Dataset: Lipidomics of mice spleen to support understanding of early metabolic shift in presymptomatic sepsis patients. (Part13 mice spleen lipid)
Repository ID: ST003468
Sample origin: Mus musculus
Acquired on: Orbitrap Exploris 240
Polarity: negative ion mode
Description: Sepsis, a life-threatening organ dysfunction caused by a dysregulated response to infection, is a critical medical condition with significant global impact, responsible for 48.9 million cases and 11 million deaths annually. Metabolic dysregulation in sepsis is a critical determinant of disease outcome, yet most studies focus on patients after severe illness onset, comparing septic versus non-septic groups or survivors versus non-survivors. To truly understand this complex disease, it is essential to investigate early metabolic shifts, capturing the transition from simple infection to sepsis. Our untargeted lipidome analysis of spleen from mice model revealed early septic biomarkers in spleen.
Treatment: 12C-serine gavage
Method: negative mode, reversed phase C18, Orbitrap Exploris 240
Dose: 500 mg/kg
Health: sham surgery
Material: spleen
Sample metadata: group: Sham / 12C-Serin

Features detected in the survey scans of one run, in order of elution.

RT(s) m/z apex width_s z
135 488.116 1.4e5 4 -
135 225.897 1.3e5 9 -
135 489.246 1.2e5 5 -
135 717.103 1.2e5 3 -
135 474.103 1.2e5 4 -
135 346.018 1.1e5 8 -
135 512.166 1.1e5 7 -
135 432.160 1.0e5 3 -
135 655.976 3.6e5 4 1
135 637.048 3.6e5 3 1
135 493.242 3.4e5 9 1
135 215.868 2.4e5 9 -
136 210.950 7.7e5 7 -
136 256.955 6.0e5 41 -
136 785.092 3.2e5 3 -
136 786.093 2.8e5 3 -
136 299.002 2.5e5 9 -
136 707.076 1.8e5 3 1
136 734.095 1.7e5 3 1
136 645.948 1.5e5 3 1
136 502.137 1.5e5 6 -
136 591.118 1.2e5 3 -
136 228.960 1.0e5 5 -
137 651.105 5.1e5 5 -
137 447.064 4.1e5 5 1
137 805.993 2.7e5 3 1
137 217.866 1.8e5 7 -
137 816.022 1.4e5 4 1
137 229.874 1.3e5 7 -
137 261.892 1.3e5 5 -
137 653.080 4.7e5 3 1
137 672.005 3.8e5 3 1
137 787.066 2.7e5 4 1
137 682.034 1.6e5 3 -
138 257.819 1.6e5 5 -
138 661.978 1.3e5 3 -
138 660.000 1.2e5 5 1
138 663.973 1.2e5 3 1
140 464.314 3.9e5 5 1
140 648.990 1.5e5 5 -
141 608.987 8.1e5 5 1
141 645.072 3.7e5 5 1
141 656.021 2.9e5 5 1
141 663.996 2.4e5 9 -
141 612.999 2.1e5 5 -
141 604.043 1.8e5 6 -
141 594.098 1.7e5 3 -
141 524.112 8.4e5 5 1
141 583.985 7.9e5 5 1
141 533.117 5.7e5 5 1
141 389.076 4.7e5 7 1
141 623.954 4.3e5 8 -
141 591.137 4.1e5 5 1
141 621.957 4.0e5 8 -
141 619.016 3.9e5 6 1
141 627.067 3.8e5 5 1
141 1014.125 3.6e5 5 1
141 1013.128 3.5e5 4 -
141 417.071 3.3e5 5 1
141 544.038 3.3e5 4 1
141 1012.127 2.9e5 5 -
141 947.196 2.7e5 3 1
141 620.091 2.6e5 5 -
141 625.952 2.5e5 8 -
141 593.097 2.4e5 5 -
141 201.071 2.4e5 3 -
141 610.062 2.3e5 5 -
141 882.277 2.2e5 5 -
141 787.317 1.6e5 3 -
141 227.494 1.6e5 5 -
141 551.147 1.6e5 5 -
142 645.991 5.6e5 5 1
142 594.013 5.5e5 5 1
142 551.011 4.7e5 3 1
142 203.074 3.7e5 3 -
142 621.092 2.8e5 4 -
142 665.994 1.9e5 4 -
142 227.492 1.4e5 7 -
143 561.040 1.5e5 4 -
143 612.058 1.5e5 5 -
143 674.025 1.4e5 8 -
143 321.904 1.3e5 43 -
143 582.082 1.2e5 6 -
143 811.319 4.6e5 3 1
143 1016.124 1.4e5 6 -
143 688.039 1.3e5 5 -
144 442.071 2.4e5 3 -
144 440.074 1.9e5 4 -
145 805.993 2.1e5 5 1
145 785.092 2.1e5 4 1
145 1022.156 1.5e5 4 -
145 707.076 1.3e5 3 -
145 651.103 6.6e5 5 1
145 671.099 5.8e5 4 1
145 595.095 4.8e5 4 1
145 635.980 3.8e5 4 -
145 787.065 3.4e5 4 1
145 717.105 3.1e5 4 1
145 652.044 2.5e5 4 1
145 795.963 2.3e5 4 -
145 797.962 2.2e5 4 1
145 680.056 1.4e5 5 1
145 656.067 1.4e5 3 -
145 629.989 1.1e5 5 -
145 691.998 1.1e5 3 -
145 709.074 1.0e5 4 -
146 670.028 4.2e5 5 1
146 659.999 2.6e5 5 1
146 518.124 1.0e5 4 -
149 229.874 1.4e5 30 -
149 229.920 1.4e5 29 -
150 303.939 1.1e5 30 -
151 547.092 2.1e5 5 1
152 419.180 5.3e5 4 1
152 221.842 4.5e5 30 -
152 205.840 4.0e5 30 -
153 204.974 1.4e5 38 -
156 607.059 2.5e5 5 1
156 617.952 1.1e5 3 1
157 502.137 1.3e5 29 -
158 468.150 2.5e5 4 1
158 504.128 2.3e5 5 1
158 207.976 1.1e5 32 -
160 261.892 1.3e5 28 -
161 671.100 1.2e5 4 1
161 465.304 7.0e5 5 1
163 341.049 2.8e5 32 -
164 207.837 4.0e5 38 -
165 215.868 2.6e5 30 -
165 225.897 1.1e5 30 -
165 255.822 1.8e5 38 -
168 419.180 4.6e5 5 1
168 659.999 1.0e5 7 1
168 651.103 2.6e5 6 1
168 670.028 2.3e5 5 1
168 680.057 1.0e5 5 1
170 219.845 6.8e5 31 -
170 257.819 1.8e5 29 -
170 217.866 1.8e5 30 -
172 209.834 1.4e5 29 -
173 232.764 1.9e5 44 -
174 794.110 2.5e5 7 1
174 780.028 1.5e5 6 -
174 757.025 5.7e5 7 1
174 770.996 5.1e5 7 -
174 732.023 4.2e5 8 1
174 804.058 3.7e5 6 1
174 767.154 2.5e5 7 -
174 294.885 1.8e5 23 -
174 255.770 1.5e5 7 -
175 760.022 3.2e5 7 1
175 767.053 3.0e5 8 1
175 700.124 2.9e5 5 -
175 743.052 2.9e5 8 -
175 741.011 2.4e5 7 1
175 672.149 2.3e5 5 -
175 1270.229 2.1e5 5 1
175 317.072 2.0e5 3 -
175 822.063 1.9e5 7 -
175 201.071 1.7e5 6 -
175 680.159 1.7e5 5 -
175 788.053 1.4e5 6 -
175 227.495 1.3e5 6 -
175 234.761 1.2e5 43 -
175 424.912 1.0e5 6 -
176 794.030 8.5e5 7 1
176 682.156 7.1e5 5 1
176 240.059 6.1e5 5 -
176 775.104 5.9e5 6 1
176 635.150 5.4e5 5 1
176 774.990 4.8e5 5 -
176 241.057 4.2e5 5 -
176 741.135 3.9e5 6 1
176 203.074 3.1e5 5 -
176 299.044 2.9e5 4 -
176 224.028 2.7e5 5 -
176 689.138 2.7e5 5 1
176 225.025 2.7e5 4 -
176 752.081 2.5e5 6 1
176 1306.205 2.3e5 5 -
176 709.077 2.2e5 5 1
176 227.492 1.3e5 6 -
176 253.773 1.1e5 7 -
176 759.066 1.0e5 5 -
176 769.995 8.1e5 7 -
176 298.047 4.3e5 4 -
176 697.127 4.1e5 6 1
176 769.128 3.9e5 6 1
176 738.082 2.7e5 4 1
176 812.034 2.2e5 8 -
176 699.049 1.9e5 5 1
176 778.026 1.5e5 6 -
176 716.156 1.3e5 5 -
177 759.022 5.1e5 7 -
177 742.051 4.2e5 8 -
177 1331.207 1.5e5 5 -
178 773.990 6.3e5 7 -
178 775.988 2.2e5 7 -
178 701.123 1.7e5 6 -
178 456.862 1.4e5 12 -
